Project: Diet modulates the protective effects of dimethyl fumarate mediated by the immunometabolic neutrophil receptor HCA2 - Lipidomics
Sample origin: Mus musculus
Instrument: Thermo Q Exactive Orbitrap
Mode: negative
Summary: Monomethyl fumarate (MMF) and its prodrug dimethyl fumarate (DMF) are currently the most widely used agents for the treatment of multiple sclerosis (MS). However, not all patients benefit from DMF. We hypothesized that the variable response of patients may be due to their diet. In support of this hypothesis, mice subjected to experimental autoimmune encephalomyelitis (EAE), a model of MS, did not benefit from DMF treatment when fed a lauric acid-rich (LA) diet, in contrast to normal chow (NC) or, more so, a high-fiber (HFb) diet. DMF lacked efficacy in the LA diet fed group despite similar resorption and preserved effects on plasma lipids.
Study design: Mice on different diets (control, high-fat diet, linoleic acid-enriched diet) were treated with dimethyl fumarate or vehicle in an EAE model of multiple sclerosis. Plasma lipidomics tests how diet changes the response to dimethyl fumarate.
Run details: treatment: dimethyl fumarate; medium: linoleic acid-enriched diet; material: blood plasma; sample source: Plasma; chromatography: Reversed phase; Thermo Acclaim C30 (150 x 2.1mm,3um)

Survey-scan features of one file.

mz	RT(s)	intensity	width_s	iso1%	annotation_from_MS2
739.540	536	2.1e6	15	-
852.576	540	1.8e8	15	53	PC 38:5, C46H82NO8P [M+HCOO]-
792.556	540	1.5e7	15	48
698.558	540	8.2e6	15	43	C40H76NO8-
1660.152	540	5.6e6	12	101
920.564	540	3.4e6	15	55	C48H84NNaO12P-
788.524	540	2.7e6	25	52	PE 40:7, C45H76NO8P [M-H]-
866.591	540	1.9e6	15	-	C48H85NO10P-
630.519	540	1.1e6	15	-
1611.135	544	1.7e7	21	-
1584.120	544	1.5e7	21	92
2367.686	544	4.3e6	17	119
2341.668	544	3.4e6	28	130
1535.110	544	1.4e6	14	49
802.561	547	7.5e8	17	48
1560.121	547	1.1e8	17	95
742.540	547	1.1e8	17	47
2317.673	547	2.0e7	21	144
816.576	547	7.0e6	17	51	PC 34:2, C42H80NO8P [M+CH3COO]-
870.548	547	6.8e6	21	52
1628.106	547	4.8e6	17	-
846.586	547	3.8e6	17	50
743.488	547	1.8e6	25	-	C40H72O10P-
948.492	547	1.5e6	21	-
1574.137	547	1.2e6	13	107
2385.661	547	1.2e6	25	158
257.637	547	1.1e6	9	-
859.534	550	4.0e7	13	53	PI 36:3, C45H81O13P [M-H]-
804.523	550	6.7e6	13	54
830.535	550	6.2e6	13	49
798.530	550	4.6e6	13	46
802.624	550	2.9e6	17	38
749.582	550	2.3e6	13	41	SM 34:0;O2, C39H81N2O6P [M+HCOO]-
802.662	550	1.6e6	13	-
1617.095	550	1.4e6	13	147
792.529	550	1.1e6	17	-
1586.134	554	2.9e7	21	105
885.550	554	2.5e7	14	51	PI 38:4, C47H83O13P [M-H]-
909.550	554	2.1e7	11	51	PI 40:6, C49H83O13P [M-H]-
773.535	554	6.1e6	10	42	PG 36:2, C42H79O10P [M-H]-
688.492	554	5.7e6	10	-
714.508	554	2.0e6	11	-
828.577	558	2.1e8	18	50
738.509	558	6.4e7	15	44	PE 36:4, C41H74NO8P [M-H]-
768.556	558	2.5e7	18	48	C43H80NO8P [M-H]-
1612.147	558	9.8e6	28	101
822.530	558	6.1e6	15	39
2370.704	558	4.4e6	18	67
1654.124	558	2.8e6	18	86
1496.068	558	1.7e6	11	83
806.497	558	1.4e6	11	51
741.518	558	1.2e6	15	-
872.602	558	1.1e6	21	41
843.595	558	1.1e6	18	-
896.564	561	4.8e6	50	53
554.515	561	2.6e6	15	39	C34H68NO4-
600.521	561	2.1e6	11	34	C35H70NO6-
814.561	561	2.0e6	15	36	PC 35:3, C43H80NO8P [M+HCOO]-
1522.084	561	1.6e6	18	104
1680.139	561	1.6e6	18	109
835.535	565	2.4e7	18	47	PI 34:1, C43H81O13P [M-H]-
764.524	565	1.8e7	18	46	PE 38:5, C43H76NO8P [M-H]-
864.577	565	1.7e6	15	-	C48H83NO10P-
1619.107	565	1.3e6	15	80
780.520	568	2.4e6	18	50
761.583	568	1.0e6	14	45
1555.164	572	2.9e6	11	81
1476.858	572	2.6e6	14	74
852.577	576	1.3e8	19	53	PC 38:5, C46H82NO8P [M+HCOO]-
797.605	576	1.1e8	14	45
737.584	576	1.5e7	14	48
714.509	576	1.0e7	14	40
796.600	576	6.8e6	14	-
1581.180	576	5.6e6	19	96
1605.180	576	5.1e6	11	103
836.581	576	4.3e6	15	56
1660.153	576	3.3e6	18	94
920.564	576	2.7e6	19	51	C48H84NNaO12P-
866.593	576	2.1e6	19	48
863.557	576	1.3e6	18	-
885.550	579	4.0e8	18	53
1669.127	579	1.4e7	18	104
790.562	579	1.1e7	18	45
1693.126	579	8.9e6	15	104
1636.151	579	6.6e6	15	110
862.597	579	2.0e6	18	45
730.540	579	1.8e6	18	32
1643.110	579	1.6e6	15	101
2452.690	579	1.6e6	15	103
2476.692	579	1.5e6	15	162
2555.668	579	1.4e6	15	125
2579.660	579	1.3e6	15	115
832.588	579	1.0e6	18	-
1772.105	583	9.1e6	15	94
953.538	583	5.9e6	18	57
885.460	583	2.8e6	15	-
1719.142	583	1.9e6	15	106
885.623	583	1.7e6	15	-
985.474	583	1.4e6	15	48
1737.113	583	1.1e6	18	105
1794.087	583	1.0e6	15	82
854.591	587	4.9e7	28	51
878.593	587	2.7e7	22	54	PC 40:6, C48H84NO8P [M+HCOO]-
746.514	587	7.7e6	14	52
740.524	587	4.6e6	18	44	PE 36:3, C41H76NO8P [M-H]-
794.570	587	4.0e6	28	46
810.567	587	3.6e6	18	51
819.578	587	1.0e6	22	25
772.530	590	2.6e6	18	49	C45H75NO7P-
857.602	590	1.7e6	25	16
736.551	590	1.3e6	18	50
840.577	593	7.1e6	17	55	PC 37:4, C45H82NO8P [M+HCOO]-
922.580	593	2.0e6	49	-
851.630	593	1.6e6	21	42
861.551	597	2.4e7	14	48	PI 36:2, C45H83O13P [M-H]-
929.539	597	1.5e6	17	53	C46H83NaO15P-
810.531	597	1.2e6	17	47
762.567	597	1.1e6	37	48
709.553	601	6.5e6	12	42
764.525	604	4.7e6	16	51	PE 38:5, C43H76NO8P [M-H]-
848.546	604	1.1e6	16	56
812.583	610	2.4e7	16	52
873.551	610	3.2e6	12	50	PI 37:3, C46H83O13P [M-H]-
752.561	610	2.9e6	16	46
884.564	610	1.3e6	12	-
880.569	610	1.3e6	12	-
786.567	610	1.2e6	15	50
906.584	610	1.1e6	16	51
816.578	613	2.1e7	16	49	PC 35:2, C43H82NO8P [M+HCOO]-
838.597	613	1.9e7	13	52
756.556	613	2.5e6	16	46	C42H80NO8P [M-H]-
1600.155	613	1.5e6	17	106
1596.158	613	1.3e6	17	112
790.539	613	1.1e6	16	49	C45H78NO8P [M-H]-
828.578	616	1.7e8	19	50
768.556	616	1.9e7	19	48	C43H80NO8P [M-H]-
473.400	616	1.7e7	15	35
1612.152	616	9.4e6	15	95
722.514	616	9.0e6	15	47	C41H74NO7P [M-H]-
896.564	616	6.9e6	15	52
842.592	616	4.5e6	21	57	PC 37:3, C45H84NO8P [M+HCOO]-
1680.140	616	2.6e6	15	106
1622.173	616	1.7e6	17	101
964.552	616	1.5e6	17	48
619.331	616	1.3e6	15	-
748.530	620	3.3e6	31	47	C43H76NO7P [M-H]-
774.530	620	1.6e6	15	41
923.583	620	1.2e6	49	32
2446.738	620	1.1e6	12	85
878.593	624	1.3e8	16	55	PC 40:6, C48H84NO8P [M+HCOO]-
854.592	624	5.2e7	19	52	C47H85NO10P-
818.573	624	8.8e6	12	51
946.580	624	5.5e6	16	54	C50H86NNaO12P-
1662.169	624	5.1e6	12	108
794.572	624	4.4e6	19	53
1688.185	624	3.1e6	16	110
904.608	624	2.8e6	16	52
1730.156	624	1.3e6	12	114
892.608	624	1.2e6	15	-
778.562	628	5.1e7	15	46
887.566	628	1.9e7	19	53	PI 38:3, C47H85O13P [M-H]-
775.598	628	1.6e7	15	49	SM 36:1;O2, C41H83N2O6P [M+HCOO]-
911.566	628	1.3e7	11	58	PI 40:5, C49H85O13P [M-H]-
718.540	628	9.5e6	15	40	C39H77NO8P-
715.576	628	4.6e6	15	43
582.511	628	3.5e6	11	-
788.582	628	3.0e6	15	45
801.615	628	1.4e6	11	58	SM 38:2;O2, C43H85N2O6P [M+HCOO]-
1538.135	632	6.4e6	11	99
1452.857	632	5.2e6	15	88
1638.167	632	5.1e6	26	111
1588.150	632	2.3e6	15	95
1647.143	632	1.6e6	31	90
2398.737	632	1.6e6	15	-
2297.707	632	1.5e6	11	128
1535.174	632	1.5e6	11	-
824.545	636	1.3e7	15	58
872.564	636	9.3e6	23	49
804.515	636	3.4e6	19	43
950.507	636	1.9e6	23	48
804.477	636	1.8e6	19	-
1578.166	636	1.5e6	19	104
1710.083	636	1.1e6	15	100
804.700	636	1.1e6	19	-
804.577	639	7.9e8	19	48
1564.153	639	1.1e8	19	94
744.556	639	1.1e8	19	46
2323.720	639	1.9e7	19	145
818.593	639	7.5e6	15	47
1632.137	639	5.6e6	19	97
848.603	639	3.1e6	19	56
1426.841	639	2.1e6	19	92
2391.706	639	2.0e6	19	140
745.504	639	1.7e6	19	44
258.309	639	1.0e6	15	-
1590.167	643	2.7e7	15	93
2349.735	643	5.4e6	19	165
1658.155	643	2.1e6	19	99
740.525	643	1.5e6	19	52	C41H76NO8P [M-H]-
2417.723	643	1.1e6	15	114
827.628	647	1.5e6	14	44	SM 40:3;O2, C45H87N2O6P [M+HCOO]-
1619.192	647	1.2e6	15	-
1614.167	651	1.8e7	18	101
880.607	651	8.7e6	21	50	PC 40:5, C48H86NO8P [M+HCOO]-
1478.872	651	2.9e6	14	93
2399.749	651	1.9e6	14	144
1682.155	651	1.7e6	18	104
2373.738	651	1.1e6	11	159
854.593	655	4.2e8	18	53	PC 38:4, C46H84NO8P [M+HCOO]-
794.572	655	3.9e7	18	51
1664.184	655	3.4e7	18	107
1640.184	655	1.5e7	25	111
800.546	655	4.9e6	18	41
868.607	655	4.3e6	18	58	PC 38:4, C46H84NO8P [M+CH3COO]-
2473.763	655	4.1e6	14	150
790.541	655	3.4e6	14	50	PE 40:6, C45H78NO8P [M-H]-
2449.765	655	2.6e6	14	146
2423.750	655	2.4e6	14	153
1000.522	655	1.9e6	18	58
838.597	655	1.7e6	21	47
898.619	655	1.6e6	18	58
844.564	655	1.2e6	14	57
801.612	655	1.1e6	18	-	C43H85N2O6P [M+HCOO]-
922.580	658	1.0e7	18	54	C48H86NNaO12P-
1732.171	658	3.6e6	14	103
1708.171	658	1.5e6	25	103
864.612	658	1.2e6	21	56
726.590	661	1.7e6	14	52	C42H80NO8-
1452.857	661	1.3e6	17	-
990.569	661	1.2e6	14	-
1697.158	665	3.7e6	14	103
913.581	665	3.0e6	14	-	PI 40:4, C49H87O13P [M-H]-
955.552	665	3.0e6	11	51
748.530	665	2.9e6	14	54	C43H76NO7P [M-H]-
1776.143	665	1.0e6	17	115
887.566	669	1.0e8	14	53
1673.157	669	1.4e7	14	93
1642.195	669	1.0e7	18	71
858.611	669	3.4e6	32	21
2426.767	669	3.1e6	18	110
2458.736	669	3.0e6	14	158
830.593	672	8.8e8	17	50	PC 36:2, C44H84NO8P [M+HCOO]-
1616.184	672	1.3e8	17	99
770.571	672	1.0e8	17	46
2401.766	672	2.1e7	17	160
844.607	672	8.8e6	17	53	PC 36:2, C44H84NO8P [M+CH3COO]-
716.524	672	4.8e6	18	35	PE 34:1, C39H76NO8P [M-H]-
874.617	672	3.9e6	17	58
820.563	672	2.2e6	21	41
976.524	672	2.1e6	27	56
1630.198	672	1.8e6	14	91
266.981	672	1.3e6	14	-
771.518	672	1.3e6	21	41
1762.115	672	1.0e6	23	91
1684.171	675	7.0e6	23	98
742.539	675	2.7e6	17	46
2469.751	675	2.4e6	21	134
898.580	679	1.2e7	30	50	C46H86NNaO12P-
1552.132	682	5.4e6	13	98
2337.712	682	1.1e6	13	157
766.541	685	4.1e7	13	48
842.592	685	2.2e6	19	51	PC 37:3, C45H84NO8P [M+HCOO]-
834.527	685	1.8e6	16	52
1752.159	685	1.3e6	23	98
863.566	688	1.8e7	12	50
1466.874	688	2.9e6	16	81
1649.159	688	1.3e6	16	111
931.553	688	1.0e6	16	58	C46H85NaO15P-
853.645	692	4.1e6	16	53
966.567	692	2.5e6	23	48
808.552	692	2.5e6	16	47
471.385	695	1.3e6	14	-
1034.556	695	1.1e6	16	51
1498.900	699	2.0e6	14	78
840.614	702	3.5e6	17	48
866.629	702	1.8e6	18	51
810.528	702	1.7e6	15	52
1440.858	702	1.4e6	22	83
814.599	702	1.4e6	18	43
1016.588	702	1.1e6	21	52
880.608	705	9.3e7	18	54
742.541	705	2.5e7	15	44
948.596	705	4.7e6	18	55
1716.216	705	2.3e6	11	97
906.624	705	2.2e6	18	61	C51H89NO10P-
750.545	705	2.0e6	15	40
1666.200	705	1.8e6	15	103
1642.200	705	1.8e6	18	100
788.582	705	1.5e6	18	45
1554.147	705	1.3e6	15	89
894.623	705	1.2e6	18	38
856.609	709	1.5e8	21	52	PC 38:3, C46H86NO8P [M+HCOO]-
818.593	709	1.5e7	21	49
796.587	709	1.3e7	21	50	C45H84NO8P [M-H]-
1668.215	709	7.2e6	17	101
1692.216	709	6.5e6	15	104
1760.203	709	1.6e6	17	109
758.571	709	1.6e6	21	43
864.613	709	1.5e6	21	58
870.622	709	1.5e6	33	51
1630.200	709	1.4e6	15	90
1002.539	709	1.1e6	33	52
924.596	713	8.3e6	30	49	C48H88NNaO12P-
774.546	713	8.1e6	17	52	C45H77NO7P-
1736.202	713	2.1e6	23	93
764.583	719	4.2e6	19	51
790.599	723	1.1e7	21	49
992.584	723	2.4e6	32	55
1060.571	723	1.1e6	29	53
868.609	725	3.4e6	18	53	PC 39:4, C47H86NO8P [M+HCOO]-
730.577	725	1.5e6	18	45
730.398	729	1.3e6	9	-
792.558	735	2.3e6	14	50	C45H80NO8P [M-H]-
889.584	738	9.5e6	15	54	PI 38:2, C47H87O13P [M-H]-
768.557	738	2.1e6	15	49	C43H80NO8P [M-H]-
700.531	738	1.7e6	18	44	C39H76NO7P [M-H]-
816.615	738	1.4e6	24	49	C44H86NO7P [M+HCOO]-
957.572	738	1.2e6	15	53
776.562	740	4.7e6	18	49
840.615	746	6.6e6	17	54	C46H86NO7P [M+HCOO]-
912.597	746	1.2e6	17	60	C47H88NNaO12P-
844.610	750	1.4e7	17	52	PC 37:2, C45H86NO8P [M+HCOO]-
750.546	750	1.4e7	14	46	C43H78NO7P [M-H]-
882.624	750	8.8e6	18	54
802.562	750	2.2e6	18	47
784.588	750	1.3e6	17	49
818.533	750	1.1e6	14	52
856.609	753	1.2e8	17	53	PC 38:3, C46H86NO8P [M+HCOO]-
1480.891	753	5.6e7	18	83
796.588	753	1.0e7	17	48	C45H84NO8P [M-H]-
924.596	753	7.6e6	21	49	C48H88NNaO12P-
1668.216	753	4.1e6	14	104
1548.877	753	2.7e6	21	87
1481.391	753	2.2e6	14	55
2292.490	753	2.0e6	14	159
1736.204	753	1.6e6	17	96
870.624	753	1.4e6	21	60	C47H88NO8P [M+HCOO]-
1168.750	753	1.3e6	14	130
915.599	757	1.8e6	17	57	PI 40:3, C49H89O13P [M-H]-
829.646	764	1.3e7	17	51	SM 40:2;O2, C45H89N2O6P [M+HCOO]-
769.624	764	2.0e6	17	52
897.633	764	1.4e6	13	51	C47H91N2NaO10P-
1454.874	766	2.5e7	16	80
806.593	766	2.1e7	16	46
746.571	766	2.8e6	16	44
1522.860	766	1.4e6	12	78
816.615	766	1.3e6	16	50
610.542	766	1.3e6	12	-
874.579	766	1.3e6	12	49
803.630	770	4.7e6	16	53	SM 38:1;O2, C43H87N2O6P [M+HCOO]-
1594.197	770	2.3e6	16	83
1644.214	770	1.3e6	12	95
2242.471	770	1.1e6	13	163
743.607	770	1.1e6	16	41
859.626	773	8.4e6	20	27
1646.228	773	3.2e6	14	86
726.546	773	2.4e6	17	45	C41H78NO7P [M-H]-
1537.546	773	1.3e6	20	109
1932.349	773	1.0e6	14	-
2434.836	773	1.0e6	13	65
832.609	777	5.2e8	20	50
1620.215	777	5.6e7	16	99
772.587	777	5.6e7	20	45	C43H84NO8P [M-H]-
900.596	777	1.5e7	30	51
2407.812	777	8.3e6	13	146
1688.202	777	7.3e6	23	100
846.622	777	4.9e6	20	56
752.561	777	4.0e6	16	53
2475.798	777	2.0e6	23	160
876.634	777	2.0e6	23	53
1643.269	780	4.7e6	16	102
768.556	780	2.9e6	16	49	PE 38:3, C43H80NO8P [M-H]-
978.539	780	2.0e6	30	59
832.674	780	1.5e6	23	-
822.581	780	1.5e6	26	59
2430.863	780	1.1e6	16	138
855.660	783	2.7e7	20	53	SM 42:3;O2, C47H91N2O6P [M+HCOO]-
795.638	783	3.3e6	20	51
1756.191	786	2.0e6	30	110
923.649	786	1.8e6	19	53	C49H93N2NaO10P-
572.432	786	1.2e6	13	39
968.583	789	3.3e6	26	52
1036.572	793	1.4e6	26	55
826.644	796	3.2e6	14	53
780.638	796	1.9e6	14	50	C46H87NO8 [M-H]-
1480.891	796	1.4e6	17	77
858.625	800	2.1e7	23	52	PC 38:2, C46H88NO8P [M+HCOO]-
882.625	800	2.3e6	20	55
728.562	800	1.2e6	17	44
829.647	803	5.1e6	20	49
800.629	803	2.9e6	16	49
926.613	803	2.4e6	23	56	C48H90NNaO12P-
754.622	803	2.0e6	16	49	C44H85NO8 [M-H]-
776.562	803	1.9e6	13	52	C45H80NO7P [M-H]-
798.604	803	1.6e6	23	51	C45H86NO8P [M-H]-
994.602	803	1.2e6	42	57
744.558	809	3.9e6	16	45
1468.893	812	1.1e6	14	84
852.661	818	2.6e6	16	53	C49H90NO10-
806.655	818	1.1e6	16	53	C48H89NO8 [M-H]-
